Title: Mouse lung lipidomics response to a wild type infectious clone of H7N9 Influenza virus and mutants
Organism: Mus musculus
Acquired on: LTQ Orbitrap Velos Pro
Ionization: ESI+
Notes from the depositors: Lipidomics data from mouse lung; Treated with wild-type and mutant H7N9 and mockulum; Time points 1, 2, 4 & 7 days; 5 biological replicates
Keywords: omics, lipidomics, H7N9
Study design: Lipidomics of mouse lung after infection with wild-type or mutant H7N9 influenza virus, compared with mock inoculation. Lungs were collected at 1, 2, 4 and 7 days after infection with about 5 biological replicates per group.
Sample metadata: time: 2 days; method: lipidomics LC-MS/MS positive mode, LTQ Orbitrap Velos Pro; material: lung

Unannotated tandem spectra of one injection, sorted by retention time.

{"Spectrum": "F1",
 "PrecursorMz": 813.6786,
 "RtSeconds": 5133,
 "ions": [[184.0028,100],[627.5096,3],[628.6673,26],[673.4163,4],[683.5256,3],[728.6860,3],[739.6158,3],[753.6893,8],[754.8391,7],[755.9066,4],[756.8068,3],[770.2759,3],[795.6577,45],[796.6674,3]]}

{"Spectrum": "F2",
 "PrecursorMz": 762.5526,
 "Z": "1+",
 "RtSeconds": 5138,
 "ions": [[100.1118,87],[184.0724,100],[185.0759,4],[495.2631,7],[551.3258,12],[607.3882,10]]}

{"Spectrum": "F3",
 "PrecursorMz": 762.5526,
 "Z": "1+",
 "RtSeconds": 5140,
 "ions": [[183.9695,22],[577.6704,4],[607.4833,13],[663.4596,100],[702.6764,3],[744.7781,7],[745.7953,4]]}

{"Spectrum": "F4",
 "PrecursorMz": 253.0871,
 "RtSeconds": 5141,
 "ions": [[123.1437,5],[151.1621,4],[168.9227,6],[179.1133,4],[193.0497,18],[195.0763,15],[197.0874,5],[207.1690,7],[210.9279,100],[217.2040,14],[225.1336,5],[235.1133,52],[236.0182,4]]}

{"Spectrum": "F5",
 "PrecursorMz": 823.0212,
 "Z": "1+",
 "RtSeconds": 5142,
 "ions": [[523.5223,9],[549.5846,20],[551.6166,22],[577.6775,6],[617.4567,3],[628.4437,6],[629.0615,64],[640.6784,3],[677.5591,4],[759.9675,3],[762.5613,5],[763.5640,22],[764.8339,100],[787.8252,4],[804.6827,13],[805.7336,20]]}

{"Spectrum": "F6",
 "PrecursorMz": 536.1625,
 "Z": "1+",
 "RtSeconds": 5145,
 "ions": [[100.1117,3],[149.0443,55],[167.0547,12],[221.0833,12],[223.0627,10],[225.0421,3],[239.0939,6],[281.0500,76],[299.0606,100],[326.9646,6],[341.0164,10],[344.9748,23],[359.0270,14],[415.0349,44],[417.8557,10],[476.8693,10]]}

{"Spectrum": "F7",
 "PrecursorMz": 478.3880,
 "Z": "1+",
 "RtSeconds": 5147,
 "ions": [[433.3476,100],[433.9815,4],[460.4253,16],[461.2989,8]]}

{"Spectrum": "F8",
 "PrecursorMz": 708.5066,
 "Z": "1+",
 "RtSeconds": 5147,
 "ions": [[100.1112,4],[184.0722,13],[185.0758,4],[430.7924,5],[448.8029,15],[495.2632,63],[513.8953,4],[514.8854,31],[516.9016,13],[532.8937,11],[540.8845,15],[542.8803,13],[550.9097,7],[551.3252,100],[558.9492,10],[607.3879,69],[622.8052,20],[663.4502,14]]}

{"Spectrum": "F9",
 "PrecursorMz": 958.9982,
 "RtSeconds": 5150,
 "ions": [[429.2831,17],[632.6821,12],[721.0615,15],[754.5599,27],[756.4305,13],[765.0554,32],[797.6122,11],[801.0203,12],[813.5901,11],[841.1316,12],[871.0466,20],[874.5482,11],[898.8315,28],[899.6000,11],[900.9437,40],[913.5098,20],[940.8887,100],[941.8131,54]]}

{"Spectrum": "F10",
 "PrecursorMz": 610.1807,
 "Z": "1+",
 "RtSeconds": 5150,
 "ions": [[149.0442,21],[167.0544,4],[221.0833,31],[239.0938,16],[266.9977,4],[281.0499,16],[283.2621,14],[285.0084,39],[299.0606,24],[344.9749,6],[355.0684,100],[400.9833,13],[415.0341,8],[418.9935,7]]}

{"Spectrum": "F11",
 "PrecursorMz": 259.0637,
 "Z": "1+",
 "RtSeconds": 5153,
 "ions": [[143.1098,4],[149.1917,6],[157.0618,26],[167.1462,8],[170.2182,4],[175.1564,4],[185.1449,9],[197.1732,7],[201.2190,15],[203.2434,7],[217.0959,68],[224.2504,6],[227.1461,19],[232.2087,4],[241.2451,100],[242.2233,51]]}

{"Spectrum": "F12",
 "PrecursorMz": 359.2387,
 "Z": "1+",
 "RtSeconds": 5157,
 "ions": [[123.0040,21],[137.0494,15],[197.0812,15],[211.1823,9],[229.2016,8],[253.1494,10],[255.0576,17],[271.1060,15],[285.1404,11],[299.1423,31],[301.0677,15],[314.2232,11],[315.2104,14],[317.1397,15],[323.1674,10],[324.0360,11],[341.1793,100],[342.1727,68]]}

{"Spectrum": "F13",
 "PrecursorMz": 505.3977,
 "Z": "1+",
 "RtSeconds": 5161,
 "ions": [[281.2590,6],[311.2164,9],[359.3497,7],[391.3631,7],[417.3178,13],[431.4191,12],[443.4821,11],[445.3859,29],[446.3242,13],[447.3318,34],[459.4301,9],[460.4415,11],[461.3661,7],[469.5317,18],[470.4719,8],[487.4616,100],[488.5099,28],[497.1412,29]]}

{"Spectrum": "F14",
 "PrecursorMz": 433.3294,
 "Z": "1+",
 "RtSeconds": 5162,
 "ions": [[98.9838,100],[149.0225,36],[208.9520,12],[210.9487,14]]}

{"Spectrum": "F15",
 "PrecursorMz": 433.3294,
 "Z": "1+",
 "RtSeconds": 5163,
 "ions": [[85.0868,32],[99.0422,17],[127.0449,55],[141.0676,62],[148.9944,19],[210.9560,8],[275.0610,100],[289.0371,95],[293.0700,30],[307.1449,30],[318.8994,7],[320.8894,58],[322.8742,42],[373.1932,5],[375.2813,5],[415.4304,23],[416.3131,7],[433.3325,6]]}

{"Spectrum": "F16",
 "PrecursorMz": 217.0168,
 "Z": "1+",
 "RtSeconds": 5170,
 "ions": [[107.0948,5],[128.0754,5],[129.0578,11],[133.0630,5],[135.0683,9],[147.1332,5],[155.0179,30],[155.9300,5],[157.0370,93],[158.0601,30],[171.1029,7],[173.1883,69],[175.1243,21],[176.0758,63],[183.0679,8],[189.1660,11],[199.1928,100],[200.0679,15]]}

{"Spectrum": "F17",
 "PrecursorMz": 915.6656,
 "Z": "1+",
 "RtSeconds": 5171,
 "ions": [[469.3369,100],[855.7847,10],[856.8656,5],[896.9836,5],[897.9703,11]]}

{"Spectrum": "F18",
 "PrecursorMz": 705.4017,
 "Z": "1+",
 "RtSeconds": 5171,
 "ions": [[123.0409,24],[124.9976,7],[181.0827,20],[184.0723,72],[195.0974,9],[197.0766,9],[212.7975,8],[253.1421,7],[259.0635,100],[319.1790,7],[327.0764,20],[400.4412,7],[447.7472,7],[453.2166,11],[469.3275,16],[532.7623,7],[555.8433,7],[591.0401,7]]}

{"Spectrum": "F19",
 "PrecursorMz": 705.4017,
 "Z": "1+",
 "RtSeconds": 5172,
 "ions": [[184.0525,3],[258.9873,61],[469.3465,100],[575.4869,4],[579.4873,6],[645.5295,8],[647.5585,3],[686.7966,5],[687.6194,16],[688.6791,3]]}

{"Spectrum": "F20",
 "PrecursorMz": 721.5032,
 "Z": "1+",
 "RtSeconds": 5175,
 "ions": [[101.8884,4],[124.9995,5],[130.0388,4],[135.0736,3],[181.0817,5],[184.0723,100],[185.0760,15],[203.9657,4],[215.9022,3],[230.2566,4],[260.7267,4],[260.9298,4],[319.9993,3],[407.7960,4],[460.3192,4],[502.0641,4],[654.4127,3]]}

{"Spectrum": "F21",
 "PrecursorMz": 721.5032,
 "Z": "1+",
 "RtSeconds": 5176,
 "ions": [[184.0692,55],[469.3640,13],[477.4914,13],[533.4612,17],[575.4203,16],[589.4988,18],[591.5123,25],[597.5264,16],[606.6816,13],[623.6467,23],[633.4991,16],[647.5736,20],[659.6847,14],[661.4127,93],[675.5652,16],[676.6510,14],[703.5043,100],[704.5977,13]]}

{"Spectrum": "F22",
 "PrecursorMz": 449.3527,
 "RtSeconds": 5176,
 "ions": [[95.0599,4],[95.0853,4],[100.1121,5],[106.8488,3],[109.1005,5],[123.1164,10],[149.0227,8],[371.8264,3],[382.9348,4],[389.2430,4],[431.3169,4],[449.3577,100]]}

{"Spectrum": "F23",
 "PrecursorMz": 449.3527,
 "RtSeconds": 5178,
 "ions": [[99.0517,23],[141.0709,71],[142.0954,64],[143.1799,24],[149.0077,9],[289.0616,38],[290.1606,100],[291.1646,91],[307.2361,13],[308.2090,34],[309.2714,32],[361.3143,13],[389.2315,35],[391.3629,11],[403.4473,7],[431.3825,95],[432.4680,14],[433.1933,16]]}

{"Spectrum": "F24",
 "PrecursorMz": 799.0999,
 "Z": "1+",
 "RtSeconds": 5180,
 "ions": [[184.0858,20],[429.1812,12],[603.7748,8],[657.7255,12],[711.6108,12],[725.7312,11],[736.9065,9],[738.2579,18],[739.6533,100],[740.6637,33],[753.9771,9],[755.6223,17],[756.7078,9],[762.7772,9],[763.8176,8],[780.8710,40],[781.8541,48],[782.8710,13]]}

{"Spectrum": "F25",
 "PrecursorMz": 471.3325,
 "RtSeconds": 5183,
 "ions": [[181.1102,18],[237.1120,25],[267.1411,19],[270.2487,32],[271.1670,70],[283.2352,31],[325.1680,18],[330.1850,21],[331.1676,35],[341.2466,32],[383.3180,49],[397.2730,35],[411.3120,72],[412.4423,18],[413.2107,29],[426.2783,19],[453.2763,100],[454.2940,44]]}

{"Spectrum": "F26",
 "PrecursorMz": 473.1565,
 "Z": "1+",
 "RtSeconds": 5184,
 "ions": [[103.0747,13],[116.9675,16],[123.0406,5],[137.0568,4],[181.0818,5],[195.0348,100],[209.0771,7],[237.0814,33],[255.1187,5],[265.1401,4],[267.1191,10],[281.1331,4],[296.9402,7],[313.1612,3],[325.1590,4],[341.1559,5],[361.1556,9],[417.2170,12]]}

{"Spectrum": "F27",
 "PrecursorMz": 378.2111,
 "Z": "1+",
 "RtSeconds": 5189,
 "ions": [[96.9083,9],[100.1248,9],[115.0825,11],[123.0032,8],[248.1600,17],[252.1685,8],[315.1573,8],[318.1325,34],[319.1068,15],[320.0774,24],[332.3068,8],[333.2539,14],[336.3687,13],[342.2619,14],[343.1514,15],[359.3278,17],[360.2726,100],[361.2735,49]]}

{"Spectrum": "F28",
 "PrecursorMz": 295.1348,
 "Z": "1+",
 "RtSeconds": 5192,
 "ions": [[123.0777,13],[149.1069,7],[159.0722,5],[167.1114,4],[177.1220,5],[179.1855,7],[207.0154,10],[221.2008,6],[235.0673,19],[237.0488,100],[241.2794,4],[249.1836,9],[253.1882,6],[259.2065,14],[263.1829,5],[267.2356,5],[277.1791,95],[278.1542,7]]}

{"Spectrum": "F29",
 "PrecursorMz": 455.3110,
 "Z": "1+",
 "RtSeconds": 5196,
 "ions": [[209.1025,4],[211.1088,4],[251.0455,4],[267.1454,5],[295.1447,5],[315.1245,7],[325.2099,14],[329.1712,7],[367.2855,6],[381.2737,10],[395.3047,11],[397.2405,5],[413.1986,5],[419.3685,4],[423.2836,3],[437.2608,35],[438.4319,12],[455.3073,100]]}

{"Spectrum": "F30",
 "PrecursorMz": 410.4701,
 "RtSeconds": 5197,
 "ions": [[100.1217,9],[164.1001,5],[195.1325,5],[217.0205,61],[323.2052,5],[328.2560,6],[336.2776,6],[350.2780,25],[351.2565,15],[352.2980,12],[353.1464,11],[354.2589,5],[365.4396,9],[369.1881,11],[374.4299,10],[375.3824,8],[392.3557,100],[393.3150,46]]}

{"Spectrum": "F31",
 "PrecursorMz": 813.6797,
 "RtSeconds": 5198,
 "ions": [[183.9776,100],[625.4052,3],[628.5575,26],[673.6498,5],[683.4751,4],[725.5851,5],[739.2671,3],[753.6237,9],[754.7322,8],[755.6833,9],[756.7206,3],[795.6932,52]]}

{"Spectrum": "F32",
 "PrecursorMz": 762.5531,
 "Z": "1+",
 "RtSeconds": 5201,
 "ions": [[100.1117,91],[184.0723,100],[185.0760,5],[495.2637,7],[551.3256,12],[607.3875,10]]}

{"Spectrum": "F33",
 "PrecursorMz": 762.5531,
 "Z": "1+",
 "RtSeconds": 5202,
 "ions": [[184.0174,24],[577.6051,4],[607.4955,9],[621.6140,4],[663.5150,100],[664.3982,4],[702.5609,4],[743.8596,4],[744.7151,6]]}

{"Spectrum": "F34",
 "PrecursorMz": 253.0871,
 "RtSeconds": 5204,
 "ions": [[123.1494,4],[151.0643,4],[168.9775,13],[175.0809,3],[177.1416,4],[179.1279,5],[192.9774,19],[195.0518,18],[197.1145,6],[207.1962,9],[210.9885,100],[217.1645,14],[235.1210,69],[236.0241,3]]}

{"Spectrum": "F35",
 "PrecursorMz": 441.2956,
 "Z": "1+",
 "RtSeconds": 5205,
 "ions": [[129.0277,10],[255.2108,13],[259.1717,16],[267.1539,10],[269.2272,30],[283.2229,24],[309.2249,15],[311.2270,14],[315.2182,27],[323.2356,10],[353.1960,11],[367.2120,21],[381.2547,32],[383.2881,20],[395.4852,10],[405.4298,12],[423.2451,100],[424.3519,34]]}

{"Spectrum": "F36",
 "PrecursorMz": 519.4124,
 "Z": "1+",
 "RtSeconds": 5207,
 "ions": [[253.1443,8],[255.1261,8],[327.2002,7],[371.2897,8],[387.2683,12],[405.3247,8],[419.1501,8],[445.3588,13],[457.4736,9],[459.1948,32],[460.2071,12],[461.3553,25],[473.7530,10],[474.4361,10],[483.4998,10],[500.5943,9],[501.4440,100],[502.4260,25]]}

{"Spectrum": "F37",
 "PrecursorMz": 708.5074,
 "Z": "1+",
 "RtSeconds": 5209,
 "ions": [[100.1117,3],[184.0722,13],[430.7933,5],[439.1978,4],[448.8018,18],[450.9755,4],[495.2630,72],[514.8857,33],[516.9013,13],[532.8973,11],[540.8843,14],[542.8813,14],[550.9073,6],[551.3249,100],[558.9491,10],[607.3877,54],[622.8028,21],[663.4504,12]]}

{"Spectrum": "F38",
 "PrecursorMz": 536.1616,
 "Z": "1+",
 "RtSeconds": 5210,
 "ions": [[100.1117,4],[147.0645,4],[149.0441,57],[167.0545,12],[221.0836,12],[223.0625,9],[225.0417,4],[239.0938,6],[281.0498,72],[299.0605,100],[320.9185,3],[326.9644,5],[341.0162,8],[344.9748,24],[359.0268,14],[415.0347,42],[417.8557,11],[476.8690,15]]}

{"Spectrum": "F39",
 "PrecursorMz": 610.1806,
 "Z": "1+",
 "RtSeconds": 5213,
 "ions": [[149.0441,18],[167.0545,4],[221.0831,29],[225.0421,3],[239.0936,15],[266.9981,5],[281.0498,15],[283.2618,13],[285.0082,39],[299.0602,20],[344.9749,7],[355.0681,100],[400.9830,11],[415.0347,9],[418.9934,8]]}

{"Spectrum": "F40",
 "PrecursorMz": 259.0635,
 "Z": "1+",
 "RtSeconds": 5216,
 "ions": [[153.2005,11],[156.9699,43],[161.0705,7],[164.1838,7],[171.1764,7],[175.1071,17],[185.1351,23],[185.8578,8],[198.1169,7],[199.0620,25],[201.1474,27],[203.2364,9],[211.1570,9],[217.1010,72],[227.2637,7],[230.2524,14],[241.1789,100],[242.1537,40]]}

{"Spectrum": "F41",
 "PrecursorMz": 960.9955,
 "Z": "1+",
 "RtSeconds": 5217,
 "ions": [[481.3423,5],[547.5167,7],[668.7885,9],[672.5508,6],[719.2051,8],[756.7323,21],[786.7626,10],[799.7925,9],[886.5056,9],[898.2106,8],[900.8158,13],[901.6505,9],[903.0276,35],[917.0292,6],[925.0225,12],[925.9691,48],[942.9133,33],[943.9148,100]]}

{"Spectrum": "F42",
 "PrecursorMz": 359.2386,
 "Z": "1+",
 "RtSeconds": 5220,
 "ions": [[123.0420,19],[197.0502,16],[211.1569,12],[237.0972,21],[247.2047,9],[255.1150,10],[269.1422,9],[271.1454,32],[283.2809,12],[285.1045,15],[299.1771,32],[301.1357,13],[313.2308,10],[314.2271,16],[317.1139,23],[323.1351,12],[341.1923,100],[342.2601,30]]}

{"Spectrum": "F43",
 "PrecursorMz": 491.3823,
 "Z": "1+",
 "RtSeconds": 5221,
 "ions": [[269.1458,6],[329.1871,7],[361.1908,7],[391.3889,9],[392.3795,8],[403.2508,15],[417.3489,12],[431.2971,37],[433.3192,12],[435.2565,9],[445.4025,7],[446.4017,9],[447.3435,6],[450.1156,10],[455.3508,12],[473.4081,100],[474.4355,10],[483.0779,8]]}

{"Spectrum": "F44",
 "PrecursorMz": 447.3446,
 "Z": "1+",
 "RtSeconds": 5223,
 "ions": [[85.0803,19],[99.0978,15],[141.0555,63],[148.9284,8],[289.0772,100],[307.1405,30]]}

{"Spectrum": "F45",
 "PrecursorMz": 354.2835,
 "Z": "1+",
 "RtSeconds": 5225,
 "ions": [[103.0559,100],[175.0926,70],[337.2641,30]]}

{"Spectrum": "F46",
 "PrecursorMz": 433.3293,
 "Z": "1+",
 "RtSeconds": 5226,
 "ions": [[99.0662,15],[127.0708,60],[141.0849,64],[148.9823,20],[210.9270,8],[275.0490,100],[288.2504,5],[289.1119,88],[293.1138,29],[307.1340,26],[318.8861,7],[320.8948,51],[322.8872,42],[345.2159,5],[373.2100,5],[414.4287,4],[415.3509,19],[416.2776,9]]}

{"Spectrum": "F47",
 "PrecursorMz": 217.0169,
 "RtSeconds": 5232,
 "ions": [[115.0474,13],[125.1042,6],[129.0337,6],[147.1231,9],[155.0909,55],[157.1755,86],[157.9907,34],[159.0550,10],[161.1154,18],[171.1184,15],[173.0891,100],[174.0951,7],[175.1093,22],[176.0030,48],[185.1926,14],[198.1761,8],[199.1022,83],[200.0934,29]]}

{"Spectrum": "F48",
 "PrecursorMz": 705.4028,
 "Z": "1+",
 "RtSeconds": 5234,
 "ions": [[184.0828,7],[258.9681,58],[469.3398,100],[579.3796,12],[631.5778,4],[645.5632,9],[647.5972,5],[686.7716,5],[687.6416,14]]}

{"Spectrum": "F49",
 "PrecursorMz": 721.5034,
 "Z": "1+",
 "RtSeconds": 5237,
 "ions": [[94.0969,3],[100.1116,6],[170.0639,4],[184.0723,100],[185.0762,14],[322.2472,3],[372.8237,4],[549.6199,4],[614.5418,4],[638.5603,4],[711.0477,4]]}

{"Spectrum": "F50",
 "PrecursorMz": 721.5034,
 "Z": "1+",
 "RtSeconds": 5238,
 "ions": [[184.0258,45],[475.5177,16],[533.5039,19],[559.6014,20],[573.2013,14],[578.6731,17],[591.5157,21],[595.4241,14],[597.5643,18],[601.9260,16],[623.6432,24],[647.5222,25],[661.4247,80],[663.4030,42],[665.5171,17],[685.5417,25],[703.5693,100],[704.5878,29]]}

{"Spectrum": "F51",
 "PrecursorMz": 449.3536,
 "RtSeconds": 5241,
 "ions": [[85.1215,31],[99.0523,27],[141.0711,84],[142.0835,66],[143.0936,18],[289.1158,47],[290.1657,100],[291.1418,97],[307.2289,12],[308.2202,38],[309.1887,29],[361.3276,7],[389.2901,35],[391.3536,12],[413.4784,9],[431.3573,96],[432.2804,15],[433.1141,13]]}

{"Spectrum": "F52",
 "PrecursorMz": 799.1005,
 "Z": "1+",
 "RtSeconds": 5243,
 "ions": [[184.0538,11],[428.9994,17],[525.4764,9],[657.6479,12],[669.6012,12],[711.1198,9],[738.2394,21],[739.6309,100],[740.7532,40],[741.7971,10],[753.7206,11],[755.6805,18],[756.6689,13],[762.6647,10],[763.5830,12],[780.7754,37],[781.7247,68],[782.7394,11]]}

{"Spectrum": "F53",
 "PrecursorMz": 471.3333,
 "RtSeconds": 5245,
 "ions": [[209.0681,20],[235.0950,17],[267.1640,16],[270.2574,34],[271.2708,39],[281.1171,27],[283.1409,21],[330.2214,26],[331.2169,21],[339.3254,23],[341.1243,29],[383.2466,27],[397.2211,20],[411.3832,44],[413.3381,30],[428.9778,17],[453.3583,100],[454.3679,34]]}

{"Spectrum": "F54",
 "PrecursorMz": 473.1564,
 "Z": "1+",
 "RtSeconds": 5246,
 "ions": [[100.1121,3],[103.0749,17],[116.9675,17],[181.0824,4],[193.0826,3],[195.0350,100],[195.0979,3],[209.0760,7],[211.0921,4],[237.0818,37],[255.1195,4],[267.1180,12],[281.1344,5],[296.9403,11],[325.1602,5],[341.1556,4],[361.1540,8],[417.2174,11]]}

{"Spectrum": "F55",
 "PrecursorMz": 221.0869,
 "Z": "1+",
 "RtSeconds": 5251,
 "ions": [[102.9520,3],[104.9676,7],[116.9676,5],[118.9832,58],[132.9987,4],[160.9259,2],[161.0298,41],[179.0403,14],[221.0867,100]]}

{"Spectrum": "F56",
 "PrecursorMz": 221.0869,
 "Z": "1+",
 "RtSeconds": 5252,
 "ions": [[99.1194,5],[109.1357,10],[111.1346,8],[130.9855,7],[133.0714,10],[138.9852,5],[149.1793,8],[151.1926,6],[161.1004,33],[163.1142,19],[164.0935,9],[165.1164,19],[175.1719,20],[177.1242,9],[179.0526,19],[193.2019,20],[203.0670,100],[204.0962,11]]}

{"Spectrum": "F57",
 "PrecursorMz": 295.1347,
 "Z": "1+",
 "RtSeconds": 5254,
 "ions": [[123.0723,10],[135.0800,3],[149.1388,8],[157.1584,4],[179.1986,4],[193.1594,4],[195.1366,3],[207.1645,5],[221.1622,7],[235.1689,14],[237.1006,100],[238.2025,5],[249.2242,6],[253.1595,6],[259.2589,10],[267.2689,4],[277.2499,82],[278.2733,5]]}

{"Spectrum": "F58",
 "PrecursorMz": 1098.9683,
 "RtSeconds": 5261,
 "ions": [[644.4374,5],[816.7339,4],[826.2736,4],[827.3958,5],[895.7849,6],[904.3994,14],[905.0465,76],[958.9108,4],[995.7615,4],[1011.3262,7],[1023.1311,5],[1038.8751,11],[1039.7092,7],[1054.1321,5],[1063.9802,5],[1065.1261,7],[1080.9403,100],[1082.1012,8]]}

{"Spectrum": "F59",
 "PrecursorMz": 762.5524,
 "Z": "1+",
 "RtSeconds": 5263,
 "ions": [[100.1117,86],[184.0723,100],[185.0760,5],[495.2628,7],[551.3250,12],[607.3879,9]]}

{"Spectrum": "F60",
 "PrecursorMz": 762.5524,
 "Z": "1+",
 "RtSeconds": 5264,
 "ions": [[184.0255,26],[577.5510,3],[607.4532,11],[663.5150,100],[702.6953,3],[744.7108,9],[745.7791,5]]}
